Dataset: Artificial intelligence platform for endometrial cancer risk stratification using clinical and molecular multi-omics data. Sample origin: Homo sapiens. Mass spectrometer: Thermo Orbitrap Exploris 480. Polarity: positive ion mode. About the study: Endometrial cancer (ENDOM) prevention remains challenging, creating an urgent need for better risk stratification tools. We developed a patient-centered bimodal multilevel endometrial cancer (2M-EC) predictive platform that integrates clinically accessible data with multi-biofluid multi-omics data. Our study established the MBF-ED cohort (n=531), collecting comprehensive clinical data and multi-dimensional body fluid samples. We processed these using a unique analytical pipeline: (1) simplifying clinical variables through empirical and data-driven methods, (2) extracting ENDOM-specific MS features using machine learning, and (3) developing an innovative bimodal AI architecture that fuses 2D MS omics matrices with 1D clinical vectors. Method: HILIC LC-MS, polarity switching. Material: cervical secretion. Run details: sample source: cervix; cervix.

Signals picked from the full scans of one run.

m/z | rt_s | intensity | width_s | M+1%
621.770 | 156 | 4.9e5 | 11 | -
270.316 | 156 | 3.6e5 | 5 | -
860.613 | 156 | 3.1e5 | 11 | -
862.630 | 156 | 3.0e5 | 11 | -
448.051 | 156 | 2.9e5 | 23 | -
908.077 | 156 | 2.8e5 | 9 | -
88.402 | 156 | 2.6e5 | 8 | -
752.558 | 157 | 2.7e6 | 13 | 51
820.621 | 157 | 2.7e6 | 11 | 51
822.636 | 157 | 2.4e6 | 11 | 53
832.584 | 157 | 2.3e6 | 12 | 60
830.568 | 157 | 1.3e6 | 11 | 53
855.703 | 157 | 6.6e5 | 18 | 62
924.141 | 157 | 6.6e5 | 7 | 61
772.524 | 157 | 6.5e5 | 9 | 51
822.401 | 157 | 3.4e5 | 7 | -
607.508 | 157 | 3.2e5 | 7 | -
609.524 | 157 | 3.2e5 | 15 | -
597.751 | 157 | 2.7e5 | 8 | -
338.050 | 158 | 7.7e5 | 14 | -
88.290 | 158 | 5.0e5 | 7 | -
872.076 | 158 | 4.5e5 | 13 | -
978.082 | 158 | 3.9e5 | 5 | -
710.071 | 158 | 3.8e5 | 11 | -
981.075 | 158 | 3.3e5 | 9 | 111
738.543 | 158 | 2.7e5 | 9 | -
746.509 | 158 | 8.9e5 | 11 | 49
764.558 | 158 | 6.9e5 | 10 | -
297.217 | 158 | 6.7e5 | 9 | -
583.508 | 158 | 5.5e5 | 18 | 45
490.203 | 158 | 4.5e5 | 5 | -
819.072 | 158 | 4.4e5 | 12 | -
195.123 | 158 | 3.9e5 | 35 | -
762.483 | 158 | 3.9e5 | 8 | 55
401.262 | 158 | 3.5e5 | 9 | -
731.399 | 158 | 2.9e5 | 5 | -
342.044 | 158 | 2.9e5 | 11 | -
344.212 | 158 | 2.8e5 | 5 | -
709.073 | 158 | 2.6e5 | 22 | -
836.614 | 159 | 2.8e6 | 9 | 49
793.593 | 159 | 2.2e6 | 13 | -
838.629 | 159 | 1.5e6 | 9 | 46
852.683 | 159 | 1.2e6 | 13 | 59
400.342 | 159 | 1.1e6 | 12 | -
90.067 | 159 | 7.2e5 | 10 | -
398.153 | 159 | 7.1e5 | 5 | 69
89.619 | 159 | 6.9e5 | 8 | -
923.639 | 159 | 6.2e5 | 6 | 66
90.179 | 159 | 4.0e5 | 11 | -
829.687 | 159 | 4.0e5 | 10 | -
89.955 | 159 | 3.1e5 | 11 | -
792.550 | 159 | 2.8e5 | 9 | -
622.439 | 159 | 2.8e5 | 7 | -
379.249 | 159 | 2.6e5 | 11 | -
824.652 | 160 | 1.9e6 | 13 | 54
804.551 | 160 | 1.9e6 | 9 | 46
854.698 | 160 | 1.4e6 | 9 | -
826.667 | 160 | 1.4e6 | 10 | -
85.399 | 160 | 6.0e5 | 11 | -
598.892 | 160 | 5.9e5 | 15 | -
89.843 | 160 | 5.1e5 | 9 | -
551.062 | 160 | 5.0e5 | 13 | -
611.539 | 160 | 4.6e5 | 10 | -
877.069 | 160 | 4.0e5 | 8 | -
89.731 | 160 | 3.9e5 | 7 | -
85.511 | 160 | 2.9e5 | 7 | -
254.160 | 160 | 2.6e5 | 8 | -
340.047 | 160 | 8.7e5 | 15 | -
554.057 | 160 | 7.7e5 | 11 | -
622.105 | 160 | 6.7e5 | 3 | -
875.072 | 160 | 6.1e5 | 11 | -
801.656 | 160 | 5.6e5 | 17 | -
873.075 | 160 | 5.2e5 | 12 | -
820.404 | 160 | 5.1e5 | 11 | -
848.613 | 160 | 4.8e5 | 7 | -
446.054 | 160 | 4.6e5 | 13 | -
828.552 | 160 | 4.3e5 | 7 | -
336.053 | 160 | 4.3e5 | 14 | -
982.076 | 160 | 4.1e5 | 7 | -
909.409 | 160 | 3.9e5 | 10 | -
550.063 | 160 | 3.9e5 | 8 | -
82.509 | 160 | 3.4e5 | 13 | -
871.078 | 160 | 3.2e5 | 13 | -
556.055 | 160 | 2.8e5 | 13 | -
88.514 | 160 | 2.7e5 | 10 | -
334.274 | 161 | 1.4e6 | 31 | -
715.064 | 161 | 9.0e5 | 15 | 45
753.379 | 161 | 8.9e5 | 6 | 52
552.060 | 161 | 8.3e5 | 9 | -
553.059 | 161 | 8.1e5 | 13 | -
179.041 | 161 | 6.6e5 | 19 | -
242.284 | 161 | 6.4e5 | 7 | -
244.264 | 161 | 5.4e5 | 7 | -
280.264 | 161 | 4.1e5 | 9 | -
418.554 | 161 | 3.2e5 | 13 | -
612.543 | 161 | 3.1e5 | 9 | -
419.552 | 161 | 2.8e5 | 5 | -
89.060 | 161 | 2.5e5 | 4 | -
150.116 | 161 | 2.4e5 | 5 | -
598.390 | 162 | 7.3e5 | 11 | -
